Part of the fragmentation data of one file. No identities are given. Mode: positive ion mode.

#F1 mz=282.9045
strong (>30%): 195.0988 70.5236
medium (5-30%): 189.5769 146.2765 95.8687 81.3525 71.2945 53.2725

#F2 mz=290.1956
strong (>30%): 195.1029 194.1192 95.0488
medium (5-30%): 272.1992 240.0390 196.1340 192.0514 141.0035 56.9459

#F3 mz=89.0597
strong (>30%): 87.0039 72.9373
medium (5-30%): 89.0595 77.9989 74.9977 72.0445 71.9296 71.0687 70.9578 62.9210 61.9402
weak (<5%): 71.9402 56.0323 55.9346

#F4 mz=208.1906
strong (>30%): 194.1163 157.0808 121.9163 70.0052
medium (5-30%): 203.9380 195.1042 153.0729 81.0700

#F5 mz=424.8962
strong (>30%): 288.9214 220.9347 90.9766
medium (5-30%): 82.9447
weak (<5%): 317.6555 271.0021

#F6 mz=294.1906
strong (>30%): 195.1029 194.1178
medium (5-30%): 276.2311 276.1938 270.8401 262.1441 261.0253 258.2217 208.8822 59.0491

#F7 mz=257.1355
strong (>30%): 257.1356 140.0680
medium (5-30%): 71.0674
weak (<5%): 235.7494 205.0251 196.0589 175.9767 108.9572 92.9324

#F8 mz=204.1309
strong (>30%): 85.0285
weak (<5%): 102.0994 74.1044

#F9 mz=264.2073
strong (>30%): 223.9706 117.0573
medium (5-30%): 195.9758 169.0523 145.0523 143.0730 85.0285
weak (<5%): 247.9703 221.9909 220.9835 219.9756 187.0630 159.0681 144.0445

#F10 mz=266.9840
strong (>30%): 225.9688 224.9742 143.0733 117.0575
medium (5-30%): 266.9845 223.9711 197.9735 169.0529 145.0523
weak (<5%): 195.1383 195.1033 187.0632 77.0419 59.0315

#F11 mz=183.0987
strong (>30%): 183.0984
weak (<5%): 175.0213 152.1620 77.9056

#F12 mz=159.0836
strong (>30%): 135.9455 128.9508 114.9716 93.0366 75.0262 55.9347
medium (5-30%): 159.0827 153.9560 146.9617 125.9609 107.9502 90.9479 89.9398 72.9372

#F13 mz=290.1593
strong (>30%): 195.1031 69.6390
medium (5-30%): 272.1981 194.1177 173.2736 68.5866 61.6585 60.8637 55.7679 50.6250

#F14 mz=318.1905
strong (>30%): 195.1375 195.1033 70.0523
medium (5-30%): 315.1430 302.9890 196.0913 195.0711 194.1178 94.8671 89.0735 57.9936 55.9606 50.0263

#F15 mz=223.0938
strong (>30%): 223.0931 164.9293
medium (5-30%): 206.1019 188.0908 115.0080 104.9922 98.9188 97.1361 96.9216 86.0597 69.0715
weak (<5%): 196.8642 194.0310 74.0599
